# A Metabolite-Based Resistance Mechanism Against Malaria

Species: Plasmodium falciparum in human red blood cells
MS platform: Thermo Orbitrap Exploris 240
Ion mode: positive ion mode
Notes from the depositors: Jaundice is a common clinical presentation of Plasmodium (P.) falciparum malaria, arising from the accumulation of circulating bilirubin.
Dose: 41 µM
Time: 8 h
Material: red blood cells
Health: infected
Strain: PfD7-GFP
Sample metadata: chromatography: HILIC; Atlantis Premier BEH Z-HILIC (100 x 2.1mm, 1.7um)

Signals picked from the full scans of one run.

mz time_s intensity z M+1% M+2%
759.100 984 3.1e5 1 77 -
688.547 984 2.3e5 - - -
889.113 984 1.7e5 - - -
723.143 984 1.7e5 - - -
88.585 984 1.3e5 - - -
894.053 985 4.3e5 - - -
838.219 985 4.1e5 - - -
846.719 985 2.8e5 1 49 -
795.473 985 2.7e5 - - -
838.554 985 2.6e5 - - -
837.775 985 2.4e5 - - -
754.898 985 2.1e5 - - -
896.406 985 1.9e5 - - -
765.354 985 1.7e5 - - -
755.949 985 1.5e5 - - -
889.998 986 4.1e5 - - -
840.776 986 3.8e5 - - -
893.936 986 3.0e5 - - -
813.215 986 2.2e5 - - -
885.350 986 2.0e5 - - -
813.109 986 1.6e5 - - -
721.431 987 4.8e5 - - -
846.997 987 4.2e5 - - -
840.832 987 3.6e5 - - -
723.239 987 2.8e5 - - -
894.348 987 2.8e5 1 48 50
805.793 987 2.0e5 - - -
889.410 987 1.8e5 - - -
857.768 987 1.7e5 - - -
144.956 987 1.1e5 - - -
779.426 988 3.6e5 - - -
755.050 988 2.3e5 - - -
794.419 988 2.1e5 - - -
837.218 988 1.9e5 - - -
100.112 988 1.1e5 - - -
756.399 989 3.6e5 - - -
846.606 989 2.3e5 2 73 -
795.630 989 2.1e5 - - -
802.259 989 2.0e5 - - -
892.820 989 1.9e5 - - -
886.408 989 1.8e5 - - -
848.775 989 1.2e5 - - -
798.998 990 3.5e5 - - -
843.164 990 3.3e5 - - -
890.173 990 2.7e5 - - -
850.559 990 2.4e5 - - -
136.061 990 1.2e5 - - -
151.096 990 1.0e5 - - -
888.291 991 3.7e5 - - -
839.332 991 3.0e5 - - -
756.950 991 2.8e5 - - -
796.683 991 2.7e5 - - -
795.104 991 2.4e5 - - -
759.800 991 2.2e5 - - -
813.267 991 2.0e5 - - -
793.943 991 2.0e5 - - -
845.493 991 1.8e5 - - -
839.998 991 1.7e5 - - -
890.235 991 1.6e5 - - -
898.054 991 1.4e5 - - -
889.704 992 5.3e5 - - -
839.441 992 3.3e5 - - -
795.050 992 2.6e5 - - -
885.631 992 2.2e5 - - -
799.787 992 2.2e5 - - -
802.523 992 2.0e5 - - -
882.520 992 2.0e5 - - -
802.472 992 1.6e5 - - -
794.946 993 2.6e5 - - -
793.313 993 1.8e5 - - -
886.526 993 1.8e5 - - -
839.161 993 1.7e5 - - -
802.047 993 1.5e5 - - -
756.600 993 1.5e5 - - -
888.466 993 1.4e5 - - -
851.883 993 1.1e5 - - -
837.274 994 3.4e5 - - -
858.393 994 2.0e5 - - -
794.472 994 1.9e5 - - -
888.821 994 1.7e5 - - -
837.168 994 1.4e5 - - -
796.737 994 3.8e5 - - -
794.683 994 3.6e5 - - -
891.351 994 3.0e5 - - -
799.839 994 2.9e5 - - -
795.367 994 2.7e5 - - -
850.225 994 2.6e5 - - -
723.143 994 2.3e5 - - -
798.736 994 1.9e5 - - -
837.607 994 1.9e5 - - -
805.529 994 1.8e5 - - -
721.048 995 2.3e5 - - -
797.684 995 2.2e5 - - -
760.149 995 2.1e5 - - -
756.749 995 1.6e5 - - -
757.850 995 1.6e5 - - -
800.365 996 2.9e5 - - -
889.528 996 2.6e5 - - -
759.846 996 2.2e5 - - -
858.226 996 2.1e5 - - -
887.879 996 1.9e5 - - -
797.893 997 4.2e5 - - -
839.776 997 3.6e5 3 85 -
839.664 997 2.6e5 - - -
849.275 997 2.4e5 - - -
888.525 997 2.1e5 - - -
793.418 997 2.1e5 - - -
889.351 997 1.3e5 - - -
797.999 998 5.0e5 - - -
802.416 998 3.1e5 - - -
798.839 998 2.9e5 - - -
799.891 998 2.6e5 - - -
758.750 998 2.3e5 - - -
840.051 998 2.2e5 - - -
795.313 998 2.1e5 - - -
858.449 998 1.4e5 - - -
779.335 998 1.4e5 - - -
758.200 999 4.0e5 - - -
723.430 999 4.0e5 - - -
845.220 999 2.7e5 - - -
760.698 999 2.5e5 - - -
759.100 999 2.1e5 - - -
845.771 999 1.6e5 3 169 -
896.466 999 1.6e5 - - -
797.736 1000 2.8e5 - - -
760.498 1000 2.3e5 - - -
760.399 1000 1.9e5 - - -
845.827 1000 1.8e5 - - -
794.261 1000 1.7e5 - - -
845.165 1001 4.4e5 - - -
800.470 1001 3.8e5 - - -
845.108 1001 3.8e5 - - -
894.760 1001 2.5e5 - - -
885.745 1001 2.2e5 - - -
759.149 1001 1.7e5 - - -
892.468 1002 4.8e5 - - -
758.700 1002 4.8e5 1 70 -
844.218 1002 4.0e5 - - -
894.584 1002 3.9e5 - - -
799.735 1002 3.5e5 - - -
894.467 1002 3.1e5 - - -
837.387 1002 2.6e5 - - -
848.607 1002 2.4e5 - - -
759.750 1002 2.2e5 - - -
893.701 1002 2.1e5 - - -
851.552 1002 2.0e5 - - -
801.315 1002 1.8e5 - - -
799.682 1003 5.2e5 - - -
800.577 1003 4.9e5 - - -
846.273 1003 4.9e5 2 90 -
847.440 1003 4.4e5 - - -
800.630 1003 4.3e5 - - -
758.650 1003 4.1e5 - - -
801.786 1003 4.0e5 - - -
843.274 1003 3.7e5 - - -
847.717 1003 3.3e5 - - -
846.385 1003 3.2e5 - - -
890.057 1003 2.5e5 - - -
759.998 1003 2.5e5 - - -
802.682 1003 2.3e5 - - -
192.061 1003 2.2e5 - - -
845.275 1003 2.1e5 - - -
423.954 1003 2.1e5 - - -
309.974 1003 2.0e5 - - -
892.586 1003 2.0e5 - - -
146.030 1003 2.0e5 - - -
724.429 1003 1.8e5 - - -
805.259 1003 1.8e5 - - -
794.208 1003 1.5e5 - - -
896.055 1004 5.5e5 - - -
241.999 1004 5.0e5 - - -
888.232 1004 4.9e5 - - -
891.704 1004 4.8e5 - - -
893.527 1004 4.7e5 - - -
850.166 1004 4.2e5 2 71 -
845.329 1004 4.0e5 1 69 -
796.473 1004 4.0e5 - - -
846.553 1004 3.8e5 - - -
893.585 1004 3.8e5 - - -
894.642 1004 3.4e5 - - -
893.644 1004 3.4e5 - - -
846.495 1004 2.9e5 - - -
894.877 1004 2.9e5 - - -
800.787 1004 2.8e5 - - -
722.333 1004 2.8e5 - - -
755.098 1004 2.8e5 - - -
850.054 1004 2.7e5 3 131 -
890.292 1004 2.7e5 - - -
888.644 1004 2.5e5 - - -
848.665 1004 2.0e5 3 91 -
888.881 1004 1.9e5 - - -
850.110 1004 1.9e5 - - -
722.380 1004 1.7e5 - - -
339.966 1004 1.4e5 - - -
758.550 1005 5.5e5 - - -
843.110 1005 4.9e5 - - -
844.886 1005 4.8e5 - - -
846.442 1005 4.5e5 3 97 -
838.775 1005 4.1e5 - - -
758.600 1005 3.9e5 - - -
840.887 1005 3.4e5 - - -
337.969 1005 3.3e5 - - -
894.701 1005 3.3e5 - - -
837.439 1005 2.9e5 - - -
838.550 1005 2.7e5 - - -
94.045 1005 2.6e5 - - -
839.996 1005 2.4e5 - - -
893.819 1005 2.3e5 - - -
843.166 1005 2.3e5 - - -
849.218 1005 1.8e5 - - -
839.886 1005 1.8e5 - - -
291.976 1005 1.8e5 - - -
852.774 1005 1.6e5 - - -
798.578 1006 5.3e5 - - -
893.056 1006 4.6e5 - - -
844.053 1006 4.4e5 1 83 66
801.945 1006 4.3e5 - - -
844.942 1006 4.2e5 - - -
801.524 1006 3.5e5 - - -
886.290 1006 3.3e5 - - -
805.473 1006 3.0e5 - - -
892.526 1006 2.8e5 - - -
802.891 1006 2.7e5 - - -
887.408 1006 2.6e5 - - -
851.443 1006 2.5e5 - - -
798.788 1006 5.1e5 - - -
228.195 1006 4.0e5 - - -
794.630 1006 3.5e5 - - -
847.383 1006 2.9e5 - - -
800.839 1006 2.8e5 - - -
895.817 1006 2.6e5 - - -
892.702 1006 2.1e5 - - -
802.998 1006 2.0e5 - - -
889.175 1006 1.8e5 - - -
798.526 1007 5.5e5 - - -
758.249 1007 5.0e5 - - -
795.997 1007 4.9e5 - - -
798.631 1007 4.5e5 - - -
850.279 1007 4.0e5 - - -
887.230 1007 3.6e5 - - -
801.469 1007 3.3e5 - - -
889.057 1007 2.9e5 - - -
848.718 1007 2.6e5 - - -
800.892 1007 2.4e5 - - -
890.174 1007 2.3e5 - - -
888.938 1007 2.1e5 - - -
851.163 1007 1.8e5 - - -
800.420 1008 3.8e5 - - -
553.308 1008 2.8e5 - - -
843.219 1008 2.7e5 - - -
894.172 1008 2.4e5 - - -
893.467 1009 5.0e5 - - -
889.822 1009 4.7e5 - - -
842.999 1009 4.0e5 - - -
794.363 1009 1.8e5 - - -
845.385 1009 1.8e5 3 102 -
885.466 1009 1.8e5 - - -
839.719 1010 3.2e5 - - -
760.498 1010 3.0e5 - - -
758.150 1010 2.5e5 - - -
760.398 1010 2.2e5 - - -
757.898 1010 2.0e5 - - -
797.683 1010 2.0e5 - - -
799.787 1010 1.6e5 - - -
882.521 1010 1.5e5 - - -
838.664 1011 4.5e5 - - -
800.314 1011 4.5e5 - - -
845.827 1011 2.8e5 - - -
795.946 1011 2.5e5 - - -
755.097 1011 2.4e5 - - -
839.332 1011 2.3e5 2 119 -
882.410 1011 1.8e5 - - -
799.943 1012 2.8e5 - - -
857.167 1012 2.2e5 2 109 -
845.549 1013 3.5e5 - - -
895.524 1013 3.4e5 - - -
758.600 1013 3.3e5 - - -
893.758 1013 3.1e5 - - -
723.191 1013 3.0e5 - - -
840.052 1013 3.0e5 - - -
839.220 1013 2.9e5 - - -
887.350 1013 2.8e5 - - -
837.886 1013 2.6e5 - - -
885.797 1013 2.3e5 - - -
858.392 1013 1.8e5 - - -
858.225 1013 1.6e5 - - -
721.047 1013 1.5e5 - - -
131.118 1013 1.2e5 - - -
851.331 1013 1.1e5 - - -
721.382 1014 4.1e5 - - -
896.583 1014 3.0e5 - - -
757.700 1014 2.8e5 - - -
839.386 1014 2.7e5 - - -
839.441 1014 2.7e5 - - -
802.208 1014 1.9e5 - - -
756.351 1014 1.7e5 - - -
799.839 1014 1.6e5 - - -
795.522 1014 1.4e5 - - -
305.302 1014 1.3e5 - - -
802.154 1015 2.1e5 - - -
74.060 1015 1.6e5 - - -
887.939 1016 2.2e5 - - -
887.171 1016 1.6e5 - - -
801.152 1016 1.5e5 - - -
894.053 1017 3.6e5 - - -
896.641 1017 3.1e5 - - -
805.635 1017 2.7e5 - - -
756.500 1017 2.6e5 - - -
894.407 1017 2.5e5 - - -
801.418 1017 2.2e5 - - -
897.701 1017 1.9e5 - - -
843.053 1017 1.8e5 - - -
849.047 1017 1.3e5 - - -
804.787 1017 1.3e5 - - -
838.274 1018 4.1e5 - - -
799.735 1018 3.1e5 - - -
797.842 1018 3.0e5 - - -
794.050 1018 3.0e5 - - -
794.577 1018 2.5e5 - - -
840.832 1018 2.2e5 - - -
758.651 1018 1.8e5 - - -
754.948 1018 1.8e5 - - -
890.233 1018 1.6e5 - - -
838.831 1019 5.1e5 - - -
838.108 1019 3.9e5 - - -
888.997 1019 3.6e5 - - -
844.940 1019 2.8e5 - - -
885.576 1019 2.6e5 - - -
805.581 1019 2.5e5 - - -
882.464 1019 2.4e5 - - -
795.365 1019 2.3e5 - - -
858.338 1019 2.1e5 - - -
795.313 1019 1.7e5 - - -
846.607 1019 1.7e5 - - -
839.888 1019 1.6e5 - - -
765.354 1019 1.6e5 - - -
795.630 1019 1.6e5 - - -
801.312 1019 1.4e5 - - -
723.287 1019 3.8e5 - - -
756.449 1019 3.3e5 - - -
796.526 1019 3.1e5 - - -
893.934 1019 2.8e5 - - -
758.500 1019 2.5e5 - - -
847.161 1019 2.5e5 - - -
723.477 1019 2.5e5 - - -
794.261 1019 2.4e5 - - -
889.116 1019 2.0e5 - - -
795.525 1019 1.9e5 - - -
805.422 1019 1.9e5 - - -
795.998 1019 1.8e5 - - -
892.879 1019 1.6e5 - - -
801.366 1019 1.6e5 - - -
890.175 1019 1.5e5 - - -
115.123 1019 9.7e4 - - -
797.632 1020 3.5e5 - - -
894.465 1020 3.0e5 - - -
847.050 1020 2.3e5 - - -
116.070 1020 1.6e5 - - -
93.501 1020 1.3e5 - - -
139.123 1020 9.5e4 - - -
893.174 1021 5.2e5 - - -
838.051 1021 3.5e5 - - -
845.773 1021 2.3e5 - - -
838.441 1021 2.3e5 - - -
839.167 1021 2.2e5 - - -
802.469 1021 1.9e5 - - -
801.103 1021 1.7e5 - - -
885.409 1021 1.6e5 - - -
797.579 1022 3.0e5 - - -
857.267 1022 2.4e5 - - -
93.464 1022 1.7e5 - - -
759.946 1022 1.4e5 - - -
88.550 1022 1.3e5 - - -
721.335 1023 5.3e5 - - -
844.606 1023 3.5e5 - - -
795.104 1023 3.0e5 - - -
723.095 1023 2.2e5 - - -
756.950 1023 1.7e5 - - -
840.220 1024 4.7e5 - - -
799.996 1024 4.3e5 - - -
850.447 1024 4.3e5 - - -
843.387 1024 4.0e5 - - -
839.498 1024 3.6e5 - - -
756.549 1024 2.9e5 - - -
838.552 1024 2.6e5 - - -
850.557 1024 2.0e5 - - -
755.699 1024 1.8e5 - - -
843.108 1024 1.7e5 - - -
801.995 1024 1.3e5 - - -
846.939 1025 3.7e5 - - -
844.496 1025 3.6e5 - - -
894.289 1025 3.1e5 - - -
845.161 1025 2.8e5 - - -
846.663 1025 2.5e5 3 87 -
795.208 1025 2.2e5 - - -
889.468 1025 1.9e5 - - -
837.331 1025 1.8e5 - - -
888.525 1025 1.5e5 - - -
88.585 1025 1.1e5 - - -
805.477 1026 2.5e5 - - -
